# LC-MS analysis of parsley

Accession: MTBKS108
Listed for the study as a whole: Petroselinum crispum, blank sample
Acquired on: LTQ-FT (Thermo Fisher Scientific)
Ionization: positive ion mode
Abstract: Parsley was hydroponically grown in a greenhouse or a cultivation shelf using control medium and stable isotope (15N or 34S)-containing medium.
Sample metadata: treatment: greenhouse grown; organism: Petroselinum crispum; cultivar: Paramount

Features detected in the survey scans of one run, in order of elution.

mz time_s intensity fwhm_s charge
377.087 3415 1.1e5 32 -
581.594 3415 8.5e4 37 -
613.903 3415 6.2e4 37 -
1105.004 3415 4.2e4 16 -
850.014 3415 3.6e4 16 -
381.047 3415 3.1e4 36 -
956.244 3415 3.0e4 26 -
519.212 3415 2.8e4 52 2
541.135 3417 1.2e5 26 1
643.151 3417 5.5e4 26 -
581.571 3417 5.2e4 10 -
736.655 3417 4.0e4 12 -
395.085 3417 3.8e4 29 -
690.611 3417 3.7e4 16 -
481.134 3417 3.2e4 52 -
847.070 3417 3.1e4 52 -
552.494 3417 3.1e4 10 -
517.345 3417 2.8e4 52 -
808.203 3419 1.3e5 28 1
442.017 3419 4.4e4 20 -
1348.332 3419 4.4e4 26 1
747.088 3419 4.3e4 52 -
576.142 3419 3.3e4 30 1
1004.553 3419 2.8e4 24 -
334.864 3419 2.8e4 29 -
526.193 3421 9.0e4 16 -
690.631 3421 5.4e4 26 -
442.006 3421 3.0e4 16 -
1118.174 3421 3.0e4 26 1
1117.221 3423 1.3e5 28 1
562.953 3423 6.9e4 54 -
480.445 3423 5.4e4 16 -
612.647 3423 5.0e4 52 -
1381.236 3423 4.8e4 16 -
581.127 3423 4.1e4 42 -
674.484 3423 4.1e4 52 -
677.024 3423 3.5e4 56 -
675.752 3423 3.3e4 52 -
409.272 3423 3.0e4 24 -
1348.923 3423 3.0e4 54 -
865.175 3423 2.9e4 24 -
1343.881 3423 2.8e4 54 -
395.090 3425 1.1e5 30 1
581.582 3425 9.3e4 10 -
650.002 3425 8.4e4 18 -
618.183 3425 7.8e4 18 1
1347.327 3425 7.8e4 24 -
843.098 3425 7.1e4 54 -
607.130 3425 6.8e4 26 1
613.892 3425 6.8e4 20 -
962.246 3425 6.3e4 56 -
480.436 3425 6.1e4 22 -
625.141 3425 6.1e4 24 -
614.741 3425 5.9e4 52 -
736.667 3425 5.8e4 10 -
750.206 3425 5.4e4 54 -
560.321 3425 4.8e4 54 -
561.196 3425 4.8e4 56 -
673.221 3425 4.4e4 54 -
563.836 3425 4.3e4 54 -
748.644 3425 4.3e4 54 -
604.203 3425 4.1e4 26 -
442.001 3425 4.0e4 20 -
841.126 3425 3.8e4 50 -
849.995 3425 3.7e4 14 -
520.716 3425 3.6e4 52 2
483.073 3425 3.6e4 52 -
953.192 3425 3.5e4 28 1
1155.240 3425 3.4e4 30 -
502.273 3425 3.4e4 14 -
846.073 3425 3.2e4 52 -
518.838 3425 3.2e4 52 -
409.262 3425 3.2e4 10 -
482.102 3425 3.0e4 52 -
381.037 3425 2.9e4 22 -
356.454 3425 2.8e4 14 -
1121.297 3425 2.8e4 26 -
520.339 3425 2.8e4 52 -
516.973 3425 2.8e4 52 2
526.201 3427 7.5e4 16 -
413.101 3427 4.8e4 36 -
771.178 3427 4.6e4 24 1
1117.171 3427 4.2e4 28 -
1127.640 3427 4.2e4 48 -
1125.875 3427 3.5e4 52 -
789.296 3427 3.3e4 24 -
520.465 3427 2.9e4 52 2
559.120 3429 3.0e4 18 -
597.101 3431 9.2e4 40 -
649.993 3431 4.6e4 14 -
1137.320 3433 6.7e4 33 -
486.328 3433 5.1e4 18 1
581.558 3435 3.8e4 14 -
453.139 3435 3.7e4 48 -
586.105 3437 3.2e4 16 2
721.198 3441 6.5e4 18 1
581.567 3441 3.2e4 6 -
621.284 3445 7.5e4 15 1
680.321 3449 4.0e4 15 1
309.097 3451 4.0e4 21 1
751.208 3451 3.4e4 15 1
530.353 3453 5.2e4 15 1
801.223 3453 2.9e4 15 1
1191.282 3458 6.1e4 19 1
803.217 3462 6.5e4 22 1
574.380 3473 4.9e4 17 1
733.197 3473 3.8e4 17 1
857.249 3477 6.0e4 19 1
648.295 3479 2.8e4 15 1
835.265 3486 6.1e4 15 1
183.086 3488 4.4e4 64 1
618.405 3490 5.4e4 15 1
601.265 3492 8.3e4 17 1
617.186 3496 6.2e4 28 1
819.270 3500 5.1e4 17 1
662.432 3503 3.0e4 19 1
650.432 3505 3.3e4 19 1
468.237 3509 7.3e4 10 2
492.241 3511 1.3e5 13 1
309.097 3511 1.2e5 19 1
473.144 3513 3.3e4 23 1
420.223 3515 4.6e4 21 1
801.223 3515 3.5e4 15 1
694.458 3515 3.2e4 21 1
663.302 3519 6.3e4 15 1
183.086 3519 4.5e4 112 -
735.189 3519 4.3e4 17 1
738.485 3524 3.1e4 19 1
831.233 3528 4.1e4 15 1
859.265 3530 4.1e4 15 1
400.272 3534 3.0e4 17 2
676.289 3539 9.5e4 15 1
422.285 3543 3.5e4 15 2
444.298 3549 4.3e4 17 2
617.186 3554 7.8e4 22 1
453.139 3554 5.0e4 22 1
471.149 3554 3.6e4 24 1
952.360 3556 4.9e4 17 1
781.197 3556 4.2e4 17 1
466.311 3556 3.9e4 17 2
735.212 3564 1.2e5 20 -
488.325 3564 2.9e4 17 2
183.086 3567 4.3e4 81 -
765.223 3573 4.5e4 17 1
983.317 3586 9.1e4 15 1
648.294 3588 3.1e4 15 1
1134.308 3591 3.5e4 98 1
1117.282 3591 3.1e4 94 -
395.097 3593 6.8e4 26 1
413.108 3593 2.8e4 28 -
309.133 3603 7.1e4 24 1
703.186 3625 3.1e4 35 1
183.086 3632 4.0e4 38 -
645.291 3636 1.1e5 15 1
662.310 3639 4.7e4 13 1
183.087 3654 3.6e4 18 -
935.353 3689 3.2e4 20 1
651.155 3698 1.3e5 341 1
565.155 3698 3.5e4 9 1
828.421 3711 3.7e4 16 1
309.133 3738 2.9e4 22 1
244.191 3765 6.3e4 20 -
1034.510 3803 8.3e4 26 1
271.060 3808 4.6e4 33 1
316.284 3812 2.9e4 11 1
183.086 3829 4.3e4 239 -
797.264 3840 7.1e4 22 1
1004.498 3857 1.0e5 33 1
183.086 3862 4.0e4 57 -
705.181 3864 3.5e4 22 1
885.440 3915 2.9e4 13 1
183.086 3923 3.8e4 125 -
666.369 3932 1.2e5 15 1
649.342 3932 6.2e4 15 1
927.451 3965 3.0e4 16 1
318.300 3983 6.8e4 13 1
183.086 3987 4.2e4 212 -
1016.498 3989 6.3e4 26 1
928.482 4029 2.8e4 15 1
955.446 4037 3.1e4 15 1
634.315 4059 5.0e4 16 1
988.503 4064 1.1e5 20 1
841.450 4069 3.0e4 14 1
622.364 4090 3.8e4 17 1
578.338 4090 3.0e4 17 1
490.286 4092 6.4e4 19 1
446.260 4095 7.1e4 19 1
534.312 4095 3.2e4 19 1
402.233 4108 3.3e4 19 1
1002.035 4125 3.1e4 22 1
583.255 4135 3.1e4 16 1
183.086 4146 4.2e4 246 -
954.499 4162 4.2e4 15 1
183.086 4166 3.8e4 13 -
634.315 4203 5.6e4 16 1
1092.315 4213 4.4e4 21 1
1092.064 4215 3.0e4 25 2
954.498 4239 3.8e4 15 1
183.086 4272 3.8e4 52 -
583.254 4283 5.2e4 19 1
